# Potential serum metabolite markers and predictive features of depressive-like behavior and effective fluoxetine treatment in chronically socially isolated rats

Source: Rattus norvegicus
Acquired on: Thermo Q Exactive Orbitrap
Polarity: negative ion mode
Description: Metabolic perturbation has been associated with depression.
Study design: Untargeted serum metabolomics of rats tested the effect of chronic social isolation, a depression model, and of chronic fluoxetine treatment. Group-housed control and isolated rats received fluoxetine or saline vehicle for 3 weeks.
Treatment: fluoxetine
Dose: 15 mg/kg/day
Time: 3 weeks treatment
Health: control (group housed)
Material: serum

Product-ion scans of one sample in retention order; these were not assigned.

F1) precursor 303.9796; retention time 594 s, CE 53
(61.7708, 41)
(67.5158, 53)
(70.9460, 66)
(72.9433, 100)
(76.5806, 51)
(102.3639, 47)
(118.2488, 50)
(203.6922, 51)

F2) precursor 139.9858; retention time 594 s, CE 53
(76.0228, 5)
(95.9354, 100)
(122.8551, 3)
(139.9857, 54)

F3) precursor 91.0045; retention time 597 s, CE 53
(50.9705, 86)
(66.8936, 100)
(68.9441, 99)

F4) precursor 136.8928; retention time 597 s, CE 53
(93.0353, 60)
(99.9267, 31)
(136.8928, 100)

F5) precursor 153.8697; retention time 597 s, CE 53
(58.9256, 23)
(74.7944, 20)
(80.1506, 21)
(83.6638, 23)
(95.4905, 26)
(144.5039, 27)
(153.8697, 100)

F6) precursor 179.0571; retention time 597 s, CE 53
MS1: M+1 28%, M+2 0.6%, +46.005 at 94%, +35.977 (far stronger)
(72.0093, 31)
(119.0517, 100)
(163.0413, 78)
(165.0820, 28)

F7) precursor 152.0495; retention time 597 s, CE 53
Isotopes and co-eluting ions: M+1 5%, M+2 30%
(51.3830, 83)
(55.7783, 71)
(59.8246, 83)
(60.5981, 65)
(65.0999, 69)
(79.3340, 79)
(83.7160, 78)
(88.5361, 100)
(88.9681, 91)
(91.9732, 99)
(147.1587, 90)

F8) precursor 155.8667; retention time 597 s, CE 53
(50.4426, 37)
(62.4165, 36)
(69.1915, 39)
(72.9411, 38)
(88.1511, 45)
(89.0225, 50)
(104.5956, 47)
(106.2094, 40)
(155.8673, 100)

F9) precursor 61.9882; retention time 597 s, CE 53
(61.9883, 100)

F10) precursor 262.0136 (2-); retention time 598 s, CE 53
(50.3533, 15)
(51.8966, 15)
(59.0137, 17)
(72.1848, 18)
(73.0417, 17)
(79.9579, 68)
(89.3590, 24)
(91.9776, 23)
(93.9648, 27)
(117.0361, 39)
(269.0453, 100)
(291.2682, 22)
(523.4069, 22)

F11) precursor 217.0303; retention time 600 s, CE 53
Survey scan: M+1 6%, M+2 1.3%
(50.0620, 20)
(59.0137, 42)
(84.8973, 28)
(142.0817, 32)
(217.0308, 100)

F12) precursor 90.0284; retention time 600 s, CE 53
(65.0804, 5)
(72.9429, 5)
(78.7523, 6)
(90.0283, 100)

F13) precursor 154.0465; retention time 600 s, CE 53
(54.9142, 63)
(91.8700, 72)
(118.9018, 100)

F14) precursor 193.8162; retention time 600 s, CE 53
(70.9461, 100)
(87.9731, 22)
(122.0303, 5)
(158.8479, 18)

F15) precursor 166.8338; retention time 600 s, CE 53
(50.4466, 7)
(51.4132, 7)
(55.7052, 8)
(64.2668, 9)
(70.7014, 9)
(75.1169, 7)
(83.6921, 8)
(91.4925, 8)
(107.4278, 9)
(114.5841, 10)
(166.8347, 100)

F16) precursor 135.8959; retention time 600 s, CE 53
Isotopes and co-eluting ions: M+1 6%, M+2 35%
(90.9389, 14)
(92.0899, 13)
(100.9271, 59)
(135.8961, 100)

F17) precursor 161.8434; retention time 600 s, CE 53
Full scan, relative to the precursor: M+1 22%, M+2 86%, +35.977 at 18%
(125.9917, 17)
(140.1859, 15)
(147.1317, 18)
(161.8438, 100)

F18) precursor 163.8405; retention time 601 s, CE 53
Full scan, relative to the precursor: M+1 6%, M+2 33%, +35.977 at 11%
(51.5870, 11)
(55.3981, 12)
(82.1853, 13)
(82.3973, 13)
(84.9349, 14)
(163.8405, 100)

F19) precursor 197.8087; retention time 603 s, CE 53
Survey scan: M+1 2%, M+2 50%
(70.9460, 3)
(72.9434, 6)
(85.9031, 2)
(160.8432, 37)
(162.8403, 100)
(197.8089, 47)

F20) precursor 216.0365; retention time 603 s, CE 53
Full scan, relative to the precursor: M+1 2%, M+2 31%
(52.7567, 42)
(53.2814, 44)
(53.8473, 44)
(62.0165, 48)
(75.1321, 55)
(84.2040, 50)
(90.6764, 55)
(104.6554, 60)
(135.8945, 56)
(139.7716, 52)
(216.0378, 100)

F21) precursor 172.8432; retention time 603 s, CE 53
(51.9911, 38)
(129.1493, 43)
(172.8439, 100)

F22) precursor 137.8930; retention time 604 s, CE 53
(50.5846, 28)
(53.4982, 29)
(62.0404, 44)
(78.7907, 29)
(93.3063, 35)
(100.3313, 37)
(119.3690, 38)
(137.8929, 100)

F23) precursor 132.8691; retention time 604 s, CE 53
(58.9323, 3)
(71.0140, 14)
(72.9933, 5)
(115.0050, 21)
(132.8691, 100)

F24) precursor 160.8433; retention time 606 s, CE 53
(71.0137, 1)
(85.0303, 2)
(103.0028, 1)
(160.8433, 100)

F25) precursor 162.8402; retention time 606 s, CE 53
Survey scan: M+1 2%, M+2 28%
(55.8260, 1)
(58.9520, 1)
(63.3060, 1)
(64.5267, 1)
(80.6032, 1)
(94.0053, 1)
(162.8403, 100)

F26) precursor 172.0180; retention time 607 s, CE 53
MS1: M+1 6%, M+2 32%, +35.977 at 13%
(54.6983, 81)
(63.0741, 78)
(106.1083, 100)
(117.5340, 86)

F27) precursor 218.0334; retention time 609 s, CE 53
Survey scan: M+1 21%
(56.0033, 98)
(66.0570, 89)
(72.9619, 100)
(111.8558, 86)

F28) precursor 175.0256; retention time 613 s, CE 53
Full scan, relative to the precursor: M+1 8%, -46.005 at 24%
(69.0344, 15)
(87.0094, 100)
(91.9749, 16)
(135.8698, 11)

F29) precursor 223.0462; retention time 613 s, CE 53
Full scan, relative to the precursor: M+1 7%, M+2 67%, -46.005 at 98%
(56.8273, 82)
(91.9751, 91)
(103.6621, 72)
(115.9459, 100)
(124.0072, 80)

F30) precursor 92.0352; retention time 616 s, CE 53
(53.5863, 4)
(61.8625, 5)
(63.3390, 5)
(92.0352, 100)

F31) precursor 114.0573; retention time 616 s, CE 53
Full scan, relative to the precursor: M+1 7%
(69.7067, 2)
(83.7277, 3)
(86.0336, 9)
(88.1796, 2)
(91.9757, 3)
(114.0575, 100)

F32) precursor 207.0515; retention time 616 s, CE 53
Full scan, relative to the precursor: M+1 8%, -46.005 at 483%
(73.0293, 35)
(87.0094, 100)
(91.9740, 48)
(113.2941, 35)

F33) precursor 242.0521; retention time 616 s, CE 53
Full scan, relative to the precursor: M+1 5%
(50.5014, 25)
(54.0065, 27)
(57.3449, 33)
(61.3020, 28)
(61.9882, 100)
(123.5230, 29)

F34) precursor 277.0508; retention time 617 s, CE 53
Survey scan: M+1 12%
(59.0136, 100)
(71.0140, 63)
(89.0250, 35)
(101.0565, 30)
(172.0408, 39)
(220.9951, 34)
(239.0789, 46)

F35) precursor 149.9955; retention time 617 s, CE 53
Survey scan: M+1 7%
(91.9743, 61)
(106.0061, 100)
(149.9953, 70)

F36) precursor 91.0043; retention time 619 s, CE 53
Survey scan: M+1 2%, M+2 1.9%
(50.3184, 91)
(60.1899, 82)
(68.1662, 91)
(70.6116, 95)
(80.7984, 100)
(84.7053, 90)

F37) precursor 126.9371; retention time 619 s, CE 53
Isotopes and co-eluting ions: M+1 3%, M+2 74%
(62.5714, 21)
(66.9115, 21)
(82.9467, 100)

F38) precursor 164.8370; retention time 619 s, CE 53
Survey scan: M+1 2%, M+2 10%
(64.1238, 4)
(88.1970, 5)
(88.4134, 4)
(90.6314, 4)
(164.8373, 100)

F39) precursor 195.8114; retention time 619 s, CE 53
(150.1948, 3)
(160.8432, 100)
(194.0375, 3)
(195.8117, 35)

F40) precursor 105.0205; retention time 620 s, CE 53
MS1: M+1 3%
(59.0136, 18)
(66.9060, 9)
(72.9933, 31)
(75.0090, 25)
(76.0795, 8)
(105.0206, 100)

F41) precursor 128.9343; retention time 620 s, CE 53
(84.9438, 100)
(88.9259, 20)
(91.9758, 28)

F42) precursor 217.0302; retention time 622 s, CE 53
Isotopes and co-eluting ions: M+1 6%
(54.2869, 86)
(54.3930, 68)
(65.3109, 96)
(93.7530, 100)
(104.6115, 93)
(106.1690, 97)
(122.0843, 99)
(163.5783, 92)
(164.6349, 95)

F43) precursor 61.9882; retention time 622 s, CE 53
(61.9883, 100)

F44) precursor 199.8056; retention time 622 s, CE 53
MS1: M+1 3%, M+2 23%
(75.0311, 3)
(89.8928, 3)
(150.9809, 4)
(162.8403, 100)
(164.8370, 83)
(199.8058, 50)

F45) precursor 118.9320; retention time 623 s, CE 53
(59.0137, 100)
(71.0138, 21)
(72.9933, 8)
(75.0088, 6)

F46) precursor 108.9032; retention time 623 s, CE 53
(55.0753, 90)
(55.2408, 81)
(57.3711, 92)
(59.5413, 100)
(60.4756, 79)
(69.1515, 93)
(95.5941, 98)
(101.8589, 86)

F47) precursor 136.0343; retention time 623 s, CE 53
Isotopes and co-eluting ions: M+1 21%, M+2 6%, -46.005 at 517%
(57.1525, 16)
(68.3186, 17)
(69.3909, 19)
(72.4483, 20)
(75.0090, 76)
(76.0122, 100)
(109.4059, 21)
(136.0346, 84)

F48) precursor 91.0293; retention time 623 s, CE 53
(59.9339, 19)
(61.2043, 19)
(63.4094, 21)
(77.4935, 23)
(82.2702, 23)
(91.0296, 100)

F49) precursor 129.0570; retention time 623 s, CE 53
(53.6720, 17)
(55.8348, 19)
(67.0190, 21)
(78.6214, 24)
(84.9439, 100)

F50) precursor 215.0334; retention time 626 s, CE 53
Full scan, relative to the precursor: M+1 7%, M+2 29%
(54.7260, 84)
(59.0138, 82)
(60.5582, 82)
(68.6147, 84)
(75.5189, 100)
(78.1983, 90)
(78.5916, 88)
(154.9108, 94)

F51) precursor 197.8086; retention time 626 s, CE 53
(91.1024, 21)
(160.8430, 42)
(162.8404, 100)
(197.8088, 47)
